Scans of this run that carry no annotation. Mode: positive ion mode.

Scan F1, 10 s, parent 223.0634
223.0613 ... 100 / 167.0323 ... 23 / 205.0848 ... 15 / 163.0755 ... 11 / 160.1807 ... 8 / 130.9161 ... 8 / 71.0707 ... 8 / 152.0979 ... 8 / 79.0534 ... 7 / 100.9256 ... 7 / 181.0996 ... 7 / 60.0305 ... 7 / 134.0148 ... 7.

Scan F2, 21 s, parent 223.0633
223.0617 ... 100 / 167.0335 ... 25 / 177.0910 ... 24 / 209.0439 ... 16 / 123.0436 ... 11 / 135.0800 ... 10 / 52.9297 ... 8.

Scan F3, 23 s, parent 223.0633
223.0618 ... 100 / 167.0340 ... 28 / 123.0438 ... 16 / 135.0445 ... 15 / 149.0605 ... 14 / 195.0661 ... 13 / 72.8991 ... 8 / 129.0126 ... 8 / 163.2110 ... 8 / 83.0346 ... 8 / 95.0497 ... 8 / 71.0338 ... 8.

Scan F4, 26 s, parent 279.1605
149.0226 ... 100 / 279.1579 ... 33 / 233.1161 ... 25 / 167.0338 ... 21 / 100.0769 ... 16 / 261.1118 ... 16 / 91.0708 ... 15 / 92.8860 ... 13 / 219.0648 ... 13 / 169.0647 ... 12 / 92.0065 ... 12.

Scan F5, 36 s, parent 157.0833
157.0870 ... 100 / 142.0765 ... 2 / 129.0689 ... 1 / 87.0435 ... 1 / 139.0746 ... 1 / 125.0226 ... 1 / 79.9566 ... 1 / 92.9496 ... 1 / 152.0285 ... 1 / 71.9065 ... 1 / 132.8255 ... 1.

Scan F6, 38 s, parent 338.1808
338.1975 ... 100 / 338.1628 ... 25 / 338.2331 ... 17 / 338.0805 ... 1 / 338.0181 ... 1.

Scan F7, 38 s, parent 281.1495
281.1510 ... 100 / 263.1386 ... 9 / 245.1278 ... 2 / 249.1219 ... 1 / 263.1034 ... 1.

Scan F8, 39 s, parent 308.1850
308.1853 ... 100 / 308.1507 ... 18 / 308.2210 ... 15 / 308.1161 ... 2.

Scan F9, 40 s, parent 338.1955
338.1968 ... 100 / 338.2328 ... 24 / 338.1624 ... 14 / 337.1789 ... 2 / 337.2190 ... 1 / 338.0200 ... 1.

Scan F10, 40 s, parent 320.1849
320.1847 ... 100 / 320.1490 ... 44 / 320.2208 ... 26 / 319.1669 ... 7 / 319.2038 ... 4 / 320.1132 ... 2 / 319.1306 ... 1 / 320.0656 ... 1 / 320.2570 ... 1.

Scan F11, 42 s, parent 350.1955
350.1979 ... 100 / 332.1172 ... 2 / 332.1537 ... 2 / 332.1862 ... 1 / 304.1228 ... 1 / 318.1374 ... 1 / 333.1465 ... 1 / 333.1111 ... 1 / 306.1780 ... 1 / 318.1049 ... 1 / 322.1338 ... 1 / 305.1165 ... 1 / 288.1613 ... 1 / 332.0784 ... 1 / 305.1512 ... 1 / 304.0857 ... 1.

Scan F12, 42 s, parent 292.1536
292.1560 ... 100 / 130.0859 ... 1 / 274.1038 ... 1 / 260.1281 ... 1 / 274.1439 ... 1 / 232.0973 ... 1 / 246.1125 ... 1 / 248.1644 ... 1 / 274.1266 ... 1 / 260.0911 ... 1 / 232.1328 ... 1 / 116.0699 ... 1 / 264.1223 ... 1.

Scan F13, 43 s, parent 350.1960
350.1982 ... 100 / 332.1158 ... 2 / 332.1549 ... 2 / 332.1876 ... 1 / 304.1225 ... 1 / 290.1066 ... 1 / 318.1065 ... 1 / 306.1389 ... 1 / 333.1092 ... 1 / 318.1382 ... 1 / 304.0861 ... 1 / 304.1573 ... 1 / 290.1441 ... 1 / 305.1488 ... 1 / 333.1455 ... 1 / 305.1156 ... 1.

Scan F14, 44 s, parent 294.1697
294.1729 ... 100 / 262.1270 ... 5 / 244.1166 ... 2 / 276.1414 ... 1 / 276.1229 ... 1 / 276.0884 ... 1 / 220.0970 ... 1 / 262.1067 ... 1 / 248.0923 ... 1 / 258.1333 ... 1 / 248.1301 ... 1 / 234.1125 ... 1 / 135.0430 ... 1 / 212.0912 ... 1.

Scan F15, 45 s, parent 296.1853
296.1877 ... 100 / 278.1203 ... 3 / 264.1058 ... 3 / 260.1144 ... 1 / 278.1018 ... 1 / 278.1767 ... 1 / 74.0457 ... 1 / 246.0982 ... 1 / 176.2186 ... 1 / 250.1470 ... 1 / 126.0543 ... 1.

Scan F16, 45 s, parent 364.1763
364.1766 ... 100 / 346.0962 ... 5 / 346.1360 ... 4 / 194.1169 ... 4 / 318.1012 ... 4 / 318.1385 ... 2 / 336.1106 ... 2 / 274.1096 ... 2 / 319.1296 ... 2 / 347.1245 ... 2 / 101.8668 ... 1 / 260.8402 ... 1 / 291.8299 ... 1 / 76.0618 ... 1 / 105.9537 ... 1 / 157.9361 ... 1.

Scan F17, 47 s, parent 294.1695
294.1717 ... 100 / 262.1278 ... 12 / 276.1435 ... 6 / 244.1169 ... 5 / 226.1078 ... 2 / 252.9742 ... 1 / 243.9759 ... 1 / 160.0969 ... 1 / 212.0922 ... 1 / 191.7817 ... 1 / 52.0655 ... 1 / 156.8884 ... 1 / 183.0136 ... 1 / 270.9854 ... 1 / 255.8422 ... 1 / 72.0325 ... 1 / 125.0507 ... 1 / 176.0709 ... 1.

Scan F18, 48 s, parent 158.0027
125.0020 ... 100 / 106.9914 ... 18 / 97.0070 ... 17 / 158.0022 ... 8 / 148.0179 ... 5 / 130.0074 ... 3 / 102.0909 ... 2 / 143.0124 ... 2 / 112.0752 ... 1 / 120.0232 ... 1 / 152.9969 ... 1 / 78.9971 ... 1.

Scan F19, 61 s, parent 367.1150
367.1118 ... 100 / 349.1013 ... 45 / 349.1395 ... 32 / 321.1073 ... 19 / 335.1477 ... 14 / 331.0937 ... 10 / 307.1285 ... 9 / 305.1119 ... 9 / 321.1422 ... 8 / 277.1164 ... 8 / 303.0943 ... 8 / 307.0909 ... 8 / 350.1239 ... 7 / 293.1113 ... 7 / 339.1174 ... 6 / 350.0859 ... 6 / 303.1270 ... 6 / 331.1273 ... 5 / 279.0960 ... 5 / 124.0744 ... 5 / 323.1210 ... 5 / 98.0589 ... 5 / 275.0986 ... 5 / 325.1015 ... 5 / 278.1003 ... 5 / 112.0746 ... 5 / 318.1176 ... 5 / 332.1132 ... 4 / 335.0853 ... 4 / 260.0898 ... 4 / 306.0951 ... 4 / 322.0907 ... 4 / 260.1263 ... 4 / 128.0691 ... 4 / 262.1048 ... 4 / 168.0637 ... 4.

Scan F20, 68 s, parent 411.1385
411.1330 ... 100 / 393.1295 ... 62 / 365.1364 ... 41 / 347.1241 ... 38 / 351.1198 ... 33 / 375.1191 ... 30 / 365.0985 ... 28 / 393.1697 ... 28 / 347.0844 ... 22 / 379.1157 ... 18 / 393.0923 ... 16 / 321.1115 ... 16 / 349.0997 ... 16 / 321.1494 ... 15 / 366.1183 ... 15 / 379.1537 ... 15 / 348.1130 ... 14 / 329.1068 ... 12 / 267.7609 ... 10 / 349.1391 ... 10 / 149.1901 ... 9 / 243.8637 ... 9 / 211.1408 ... 9 / 357.1427 ... 9 / 218.8157 ... 9 / 333.0698 ... 9 / 153.8558 ... 9 / 376.1047 ... 8 / 283.1317 ... 8 / 66.0092 ... 8 / 195.0472 ... 8 / 255.1020 ... 8 / 67.0118 ... 8 / 207.9392 ... 8 / 99.8919 ... 8 / 81.8670 ... 8.

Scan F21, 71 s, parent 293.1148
262.1276 ... 100 / 244.1174 ... 36 / 276.1242 ... 11 / 212.0901 ... 11 / 226.1053 ... 11 / 134.0594 ... 8 / 184.0960 ... 8 / 276.0892 ... 7 / 160.0960 ... 7 / 248.0913 ... 7 / 277.1185 ... 6 / 234.0759 ... 5 / 194.0802 ... 5 / 220.0968 ... 5 / 206.0813 ... 5 / 230.1025 ... 4 / 166.0852 ... 4 / 262.1064 ... 4 / 266.1002 ... 4 / 128.0699 ... 4 / 276.0247 ... 4 / 234.1122 ... 3 / 148.0751 ... 3 / 230.0810 ... 3 / 133.1781 ... 3 / 277.1554 ... 3 / 249.1223 ... 3 / 104.0700 ... 2 / 152.0701 ... 2 / 149.0605 ... 2 / 195.9882 ... 2 / 207.8483 ... 2 / 262.0710 ... 2 / 136.1669 ... 2 / 75.9735 ... 2 / 111.0671 ... 2.

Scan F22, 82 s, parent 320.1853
320.1877 ... 100 / 303.0995 ... 2 / 274.1099 ... 2 / 302.1460 ... 2 / 302.1108 ... 2 / 275.1036 ... 2 / 231.1135 ... 1 / 232.0979 ... 1 / 274.0742 ... 1 / 302.0691 ... 1 / 246.1140 ... 1 / 274.1470 ... 1 / 259.1084 ... 1 / 217.0982 ... 1 / 303.1335 ... 1 / 225.0686 ... 1 / 87.0716 ... 1 / 102.0549 ... 1 / 218.0841 ... 1 / 112.9868 ... 1.

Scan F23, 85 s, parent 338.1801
321.1081 ... 100 / 293.1129 ... 52 / 321.1451 ... 43 / 307.1580 ... 24 / 322.0915 ... 23 / 279.0969 ... 22 / 294.0962 ... 19 / 303.0959 ... 17 / 307.1284 ... 16 / 265.1164 ... 15 / 307.0929 ... 13 / 293.1493 ... 12 / 322.1295 ... 12 / 279.1338 ... 12 / 294.1320 ... 12 / 249.1237 ... 12 / 289.1183 ... 10 / 295.1290 ... 10 / 289.1474 ... 10 / 275.1024 ... 10 / 276.0861 ... 10 / 277.1180 ... 9 / 248.0911 ... 9 / 321.1798 ... 7 / 232.0964 ... 7 / 129.0198 ... 7 / 250.1073 ... 6 / 152.0702 ... 6 / 276.1249 ... 6 / 247.1077 ... 6 / 195.1109 ... 5 / 278.0995 ... 5 / 332.1677 ... 5 / 110.0523 ... 5 / 121.8345 ... 5 / 76.0732 ... 5.

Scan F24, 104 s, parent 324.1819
307.1300 ... 100 / 307.0952 ... 44 / 279.1353 ... 36 / 308.1144 ... 25 / 279.0984 ... 24 / 293.1143 ... 23 / 280.1158 ... 22 / 289.1169 ... 20 / 262.1064 ... 17 / 265.1197 ... 17 / 281.1481 ... 15 / 307.1685 ... 15 / 235.1082 ... 12 / 251.1046 ... 12 / 290.1030 ... 12 / 263.1039 ... 11 / 261.1223 ... 11 / 324.1826 ... 11 / 263.1395 ... 10 / 261.0877 ... 10 / 293.1470 ... 9 / 234.1134 ... 9 / 297.1122 ... 9 / 280.0821 ... 9 / 265.0830 ... 8 / 237.0892 ... 8 / 124.0757 ... 8 / 207.1143 ... 8 / 279.1716 ... 8 / 264.1233 ... 8 / 236.0925 ... 8 / 308.1524 ... 7 / 232.1336 ... 7 / 280.1557 ... 7 / 308.0778 ... 7 / 248.0927 ... 7.

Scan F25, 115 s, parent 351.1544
351.1581 ... 100 / 333.1098 ... 13 / 333.1466 ... 10 / 305.1138 ... 8 / 291.0985 ... 3 / 319.0944 ... 3 / 305.1497 ... 3 / 307.1297 ... 3 / 319.1314 ... 2 / 277.1187 ... 2 / 307.1665 ... 2 / 287.1031 ... 2 / 306.0982 ... 2 / 306.1356 ... 2 / 261.1242 ... 2 / 323.1259 ... 2 / 289.1184 ... 2 / 262.1078 ... 2 / 334.1321 ... 2 / 334.0934 ... 2 / 315.1343 ... 2 / 333.1841 ... 2 / 315.0979 ... 1 / 263.1041 ... 1 / 288.1241 ... 1 / 220.0967 ... 1 / 288.0891 ... 1 / 290.1018 ... 1 / 289.1541 ... 1 / 301.1401 ... 1 / 264.0885 ... 1 / 316.0836 ... 1 / 333.0705 ... 1 / 116.0702 ... 1 / 273.0856 ... 1 / 273.1224 ... 1.

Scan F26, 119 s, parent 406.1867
389.1352 ... 100 / 361.1401 ... 60 / 389.0950 ... 37 / 347.1239 ... 36 / 375.1210 ... 36 / 343.1280 ... 31 / 361.1020 ... 29 / 389.1792 ... 27 / 329.1121 ... 24 / 371.1191 ... 23 / 363.1548 ... 19 / 345.1454 ... 18 / 344.1140 ... 18 / 343.0916 ... 17 / 379.1508 ... 16 / 390.1223 ... 15 / 333.1065 ... 14 / 345.1051 ... 14 / 362.1275 ... 14 / 357.1077 ... 14 / 375.1581 ... 14 / 347.0851 ... 13 / 318.1366 ... 11 / 363.1173 ... 11 / 333.1433 ... 11 / 300.1216 ... 10 / 317.1109 ... 10 / 318.0965 ... 9 / 301.1139 ... 9 / 303.1329 ... 9 / 289.1138 ... 9 / 287.0977 ... 9 / 365.1355 ... 8 / 138.0548 ... 7 / 140.0687 ... 7 / 255.1017 ... 7.

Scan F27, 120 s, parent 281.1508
281.1506 ... 100 / 263.1383 ... 8 / 263.1027 ... 3 / 245.1275 ... 2 / 253.1174 ... 1 / 236.0906 ... 1 / 235.1101 ... 1 / 264.1222 ... 1 / 264.0874 ... 1 / 249.1241 ... 1 / 207.1132 ... 1 / 253.0864 ... 1 / 221.0928 ... 1 / 237.1239 ... 1 / 192.1022 ... 1 / 235.1438 ... 1 / 249.0883 ... 1 / 239.1033 ... 1 / 193.0967 ... 1.

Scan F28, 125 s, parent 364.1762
364.1763 ... 100 / 347.1237 ... 59 / 319.1277 ... 24 / 347.1605 ... 20 / 305.1129 ... 16 / 333.1077 ... 15 / 329.1128 ... 11 / 337.1391 ... 9 / 303.1334 ... 9 / 333.1445 ... 9 / 301.1174 ... 9 / 348.1073 ... 8 / 321.1451 ... 8 / 320.1115 ... 8 / 319.0904 ... 7 / 287.1018 ... 6 / 347.0854 ... 6 / 291.0963 ... 6 / 277.1167 ... 6 / 320.1494 ... 5 / 302.1016 ... 5 / 291.1317 ... 5 / 276.1235 ... 5 / 329.1489 ... 4 / 315.0971 ... 4 / 319.1646 ... 4 / 305.1499 ... 4 / 348.1503 ... 4 / 260.0916 ... 4 / 304.1173 ... 4 / 330.0981 ... 4 / 321.1069 ... 4 / 274.1067 ... 4 / 275.1390 ... 4 / 262.1074 ... 4 / 175.1122 ... 3.

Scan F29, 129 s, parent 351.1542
351.1577 ... 100 / 333.1091 ... 13 / 333.1466 ... 12 / 305.1136 ... 7 / 319.1301 ... 4 / 305.1504 ... 3 / 319.0935 ... 3 / 291.1005 ... 3 / 334.1315 ... 2 / 334.0935 ... 2 / 333.1836 ... 2 / 291.1287 ... 2 / 277.1192 ... 2 / 307.1305 ... 2 / 307.1599 ... 2 / 323.1252 ... 2 / 261.1248 ... 2 / 315.0974 ... 2 / 287.1017 ... 2 / 315.1335 ... 2 / 289.1203 ... 2 / 306.1307 ... 2 / 309.1101 ... 1 / 289.1557 ... 1 / 290.1026 ... 1 / 306.0990 ... 1 / 301.1195 ... 1 / 316.1181 ... 1 / 262.1083 ... 1 / 244.0960 ... 1 / 263.1021 ... 1 / 220.0959 ... 1 / 259.1075 ... 1 / 287.1359 ... 1 / 248.0923 ... 1 / 288.0870 ... 1.

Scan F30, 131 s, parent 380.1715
380.1679 ... 100 / 363.1183 ... 51 / 363.1559 ... 32 / 335.1221 ... 27 / 349.1022 ... 23 / 321.1072 ... 18 / 349.1396 ... 15 / 345.1053 ... 13 / 364.1001 ... 10 / 317.1097 ... 10 / 321.1438 ... 9 / 335.1599 ... 9 / 307.1278 ... 9 / 331.0915 ... 9 / 336.1083 ... 8 / 319.1273 ... 8 / 331.1288 ... 8 / 303.0958 ... 8 / 188.1269 ... 7 / 318.0968 ... 7 / 345.1442 ... 6 / 289.1159 ... 6 / 364.1406 ... 6 / 291.1327 ... 6 / 307.0910 ... 5 / 317.1494 ... 5 / 334.1635 ... 5 / 336.1465 ... 5 / 303.1322 ... 5 / 337.1387 ... 5 / 168.0647 ... 5 / 353.1340 ... 5 / 319.1654 ... 5 / 346.0913 ... 5 / 274.1064 ... 5 / 320.1139 ... 5.

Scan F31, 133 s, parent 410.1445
393.1267 ... 100 / 365.1358 ... 54 / 393.1749 ... 51 / 379.1161 ... 44 / 375.1177 ... 38 / 347.1248 ... 36 / 333.1082 ... 32 / 361.1047 ... 29 / 351.1203 ... 28 / 379.1530 ... 23 / 337.1053 ... 22 / 319.1295 ... 19 / 351.1582 ... 18 / 329.1101 ... 15 / 394.1165 ... 15 / 337.1428 ... 15 / 357.1069 ... 14 / 348.1101 ... 14 / 361.1420 ... 14 / 366.1220 ... 14 / 305.1120 ... 14 / 321.1457 ... 12 / 349.1393 ... 12 / 319.0905 ... 12 / 365.1749 ... 12 / 350.1259 ... 11 / 303.1319 ... 11 / 290.1035 ... 11 / 320.1132 ... 11 / 376.1033 ... 10 / 376.1441 ... 10 / 332.1147 ... 10 / 220.0967 ... 10 / 168.0651 ... 10 / 238.1080 ... 10 / 347.1627 ... 9.

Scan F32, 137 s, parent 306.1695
306.1718 ... 100 / 288.1257 ... 2 / 260.0905 ... 1 / 288.0887 ... 1 / 289.1179 ... 1 / 260.1479 ... 1 / 261.1240 ... 1 / 278.1042 ... 1 / 246.1097 ... 1 / 274.1091 ... 1 / 288.1610 ... 1 / 246.0766 ... 1 / 118.0861 ... 1 / 232.0980 ... 1.

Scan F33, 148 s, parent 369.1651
369.1693 ... 100 / 351.1541 ... 15 / 351.1229 ... 14 / 323.1253 ... 8 / 337.1042 ... 8 / 337.1409 ... 6 / 333.1081 ... 5 / 309.1101 ... 5 / 352.1410 ... 4 / 291.1012 ... 4 / 309.1455 ... 4 / 324.1031 ... 3 / 291.1315 ... 3 / 333.1460 ... 3 / 305.1137 ... 3 / 319.0928 ... 3 / 262.1078 ... 3 / 323.1630 ... 3 / 352.1029 ... 3 / 279.1354 ... 3 / 325.1404 ... 2 / 306.0984 ... 2 / 319.1295 ... 2 / 295.1314 ... 2 / 234.1125 ... 2 / 334.1293 ... 2 / 305.1513 ... 2 / 306.1338 ... 2 / 292.1195 ... 2 / 307.1312 ... 2 / 178.0865 ... 2 / 351.1963 ... 2 / 295.0944 ... 2 / 264.0878 ... 2 / 289.1197 ... 2 / 277.0842 ... 2.

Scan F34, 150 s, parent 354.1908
354.1923 ... 100 / 337.1407 ... 48 / 323.1254 ... 22 / 337.1061 ... 17 / 310.1271 ... 16 / 338.1244 ... 16 / 309.1462 ... 16 / 295.1295 ... 15 / 281.1145 ... 15 / 309.1110 ... 14 / 319.1284 ... 14 / 337.1800 ... 14 / 277.1180 ... 11 / 291.1338 ... 10 / 295.0965 ... 10 / 305.1159 ... 10 / 320.1152 ... 9 / 292.1167 ... 9 / 278.1026 ... 8 / 265.1213 ... 7 / 291.0977 ... 7 / 293.1523 ... 6 / 294.0975 ... 6 / 296.1133 ... 6 / 323.1621 ... 6 / 323.0909 ... 5 / 267.1351 ... 5 / 294.1346 ... 5 / 281.1523 ... 5 / 313.1385 ... 5 / 248.1290 ... 5 / 260.0922 ... 5 / 237.0884 ... 5 / 293.1159 ... 5 / 311.1651 ... 5 / 264.0854 ... 4.

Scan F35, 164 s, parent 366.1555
366.1587 ... 100 / 349.1419 ... 62 / 335.1270 ... 28 / 307.1313 ... 24 / 349.1797 ... 22 / 321.1467 ... 20 / 317.1132 ... 12 / 321.1124 ... 11 / 303.1331 ... 10 / 289.1197 ... 10 / 322.1316 ... 10 / 335.1618 ... 10 / 349.1029 ... 9 / 293.1157 ... 9 / 348.1510 ... 8 / 305.1515 ... 8 / 323.1623 ... 8 / 348.1837 ... 8 / 331.1288 ... 8 / 307.0963 ... 7 / 350.1262 ... 6 / 288.1237 ... 6 / 320.1156 ... 6 / 323.1251 ... 6 / 334.1348 ... 6 / 276.1244 ... 6 / 306.1358 ... 6 / 339.1605 ... 5 / 304.1200 ... 5 / 290.1041 ... 5 / 262.1075 ... 5 / 288.0870 ... 5 / 279.1344 ... 5 / 264.1215 ... 5 / 304.1541 ... 4 / 278.1065 ... 4.

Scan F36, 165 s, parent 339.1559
339.1575 ... 100 / 321.1463 ... 13 / 307.1299 ... 9 / 321.1104 ... 5 / 279.1323 ... 3 / 293.1167 ... 3 / 289.1169 ... 3 / 293.1471 ... 3 / 321.1841 ... 2 / 322.1306 ... 2 / 303.1326 ... 2 / 307.0956 ... 2 / 279.1017 ... 2 / 265.1182 ... 2 / 294.1289 ... 2 / 295.1636 ... 2 / 261.1231 ... 1 / 275.1389 ... 1 / 276.1247 ... 1 / 221.0926 ... 1 / 307.1668 ... 1 / 247.1086 ... 1 / 280.1188 ... 1 / 297.1122 ... 1 / 249.1247 ... 1 / 297.1464 ... 1 / 154.0869 ... 1 / 262.1076 ... 1 / 277.1208 ... 1 / 294.0981 ... 1 / 277.1559 ... 1 / 303.1011 ... 1 / 250.1074 ... 1 / 289.0849 ... 1 / 278.1389 ... 1 / 248.0918 ... 1.

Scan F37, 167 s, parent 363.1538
363.1564 ... 100 / 345.1455 ... 4 / 331.1284 ... 2 / 317.1122 ... 1 / 303.1346 ... 1 / 344.1537 ... 1 / 319.1665 ... 1 / 317.1501 ... 1 / 345.1817 ... 1 / 345.1083 ... 1 / 330.1359 ... 1 / 331.1666 ... 1 / 335.1259 ... 1.

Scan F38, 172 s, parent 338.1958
338.1978 ... 100 / 320.1154 ... 5 / 320.1529 ... 4 / 292.1199 ... 3 / 306.0942 ... 2 / 321.1465 ... 2 / 278.0996 ... 2 / 306.1388 ... 2 / 278.1383 ... 1 / 292.1540 ... 1 / 320.1877 ... 1 / 260.0909 ... 1 / 293.1518 ... 1 / 274.1064 ... 1 / 302.1013 ... 1 / 302.1360 ... 1 / 260.1284 ... 1 / 232.0947 ... 1 / 264.1216 ... 1 / 246.1123 ... 1 / 234.1131 ... 1 / 288.0884 ... 1 / 321.1120 ... 1 / 276.1239 ... 1 / 294.1726 ... 1 / 288.1251 ... 1 / 250.1086 ... 1 / 264.0876 ... 1 / 248.1293 ... 1 / 310.1311 ... 1 / 293.1186 ... 1 / 264.1608 ... 1 / 236.0928 ... 1.

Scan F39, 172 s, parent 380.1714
363.1577 ... 100 / 362.1637 ... 81 / 348.1462 ... 44 / 362.1986 ... 42 / 320.1154 ... 41 / 363.1185 ... 41 / 362.1269 ... 36 / 334.1294 ... 32 / 321.1465 ... 31 / 349.1422 ... 28 / 318.1743 ... 28 / 316.1211 ... 24 / 345.1465 ... 23 / 363.1966 ... 23 / 349.1790 ... 23 / 349.1048 ... 22.

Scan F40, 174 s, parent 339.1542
339.1584 ... 100 / 321.1466 ... 13 / 307.1308 ... 9 / 293.1512 ... 4 / 279.1346 ... 4 / 321.1121 ... 3 / 265.1174 ... 2 / 293.1157 ... 2 / 321.1854 ... 2 / 307.0957 ... 2 / 322.1308 ... 2 / 289.1172 ... 2 / 294.1338 ... 2 / 307.1676 ... 2 / 279.0998 ... 1 / 303.1352 ... 1 / 261.1238 ... 1 / 278.1400 ... 1 / 320.1519 ... 1 / 295.1699 ... 1 / 320.1873 ... 1 / 276.1241 ... 1 / 251.1053 ... 1 / 297.1113 ... 1 / 233.1302 ... 1 / 292.1586 ... 1 / 250.1063 ... 1 / 261.0898 ... 1 / 277.1575 ... 1.

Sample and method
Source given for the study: environmental samples
Mass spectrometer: Q Exactive
Study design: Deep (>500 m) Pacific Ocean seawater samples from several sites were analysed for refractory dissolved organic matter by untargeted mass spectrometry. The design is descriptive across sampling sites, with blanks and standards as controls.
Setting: Eastern Tropical North Pacific, deep water (>500 m)
Material: deep seawater dissolved organic matter
Dataset: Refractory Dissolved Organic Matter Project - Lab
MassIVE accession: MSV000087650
